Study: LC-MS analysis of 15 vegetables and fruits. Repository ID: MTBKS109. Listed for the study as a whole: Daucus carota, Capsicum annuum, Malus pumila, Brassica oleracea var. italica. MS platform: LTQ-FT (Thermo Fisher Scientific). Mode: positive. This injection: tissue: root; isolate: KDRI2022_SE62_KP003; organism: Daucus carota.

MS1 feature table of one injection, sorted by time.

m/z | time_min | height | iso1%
612.645 | 82.11 | 3.3e4 | -
1067.138 | 82.11 | 3.2e4 | 83
962.241 | 82.11 | 3.1e4 | -
300.160 | 82.11 | 2.1e4 | -
1051.172 | 82.11 | 2.0e4 | -
520.542 | 82.11 | 1.7e4 | -
279.648 | 82.11 | 1.6e4 | -
520.112 | 82.11 | 1.4e4 | -
520.034 | 82.11 | 1.3e4 | -
520.620 | 82.11 | 1.3e4 | -
520.570 | 82.11 | 1.2e4 | -
323.240 | 82.11 | 1.2e4 | -
675.338 | 82.11 | 9.1e3 | -
353.268 | 82.18 | 4.1e4 | -
532.349 | 82.18 | 3.7e4 | -
520.490 | 82.18 | 2.1e4 | -
1061.662 | 82.18 | 2.0e4 | -
520.165 | 82.18 | 1.6e4 | -
104.070 | 82.18 | 1.6e4 | -
562.952 | 82.18 | 1.5e4 | -
613.691 | 82.18 | 1.5e4 | -
515.319 | 82.18 | 1.5e4 | -
520.086 | 82.18 | 1.1e4 | -
520.596 | 82.18 | 1.1e4 | -
329.287 | 82.18 | 1.0e4 | -
517.186 | 82.23 | 2.8e4 | 37
452.240 | 82.23 | 1.6e4 | -
537.305 | 82.29 | 8.2e3 | -
313.274 | 82.35 | 2.8e4 | -
959.669 | 82.35 | 1.4e4 | -
295.226 | 82.55 | 9.8e3 | -
357.242 | 82.55 | 8.0e3 | -
345.282 | 82.62 | 2.2e4 | -
313.236 | 82.62 | 1.0e4 | -
605.142 | 82.79 | 1.3e4 | -
354.316 | 82.79 | 4.2e3 | -
329.287 | 82.85 | 9.7e3 | -
967.413 | 82.85 | 9.6e3 | -
479.292 | 82.85 | 6.4e3 | -
271.188 | 82.85 | 6.3e3 | -
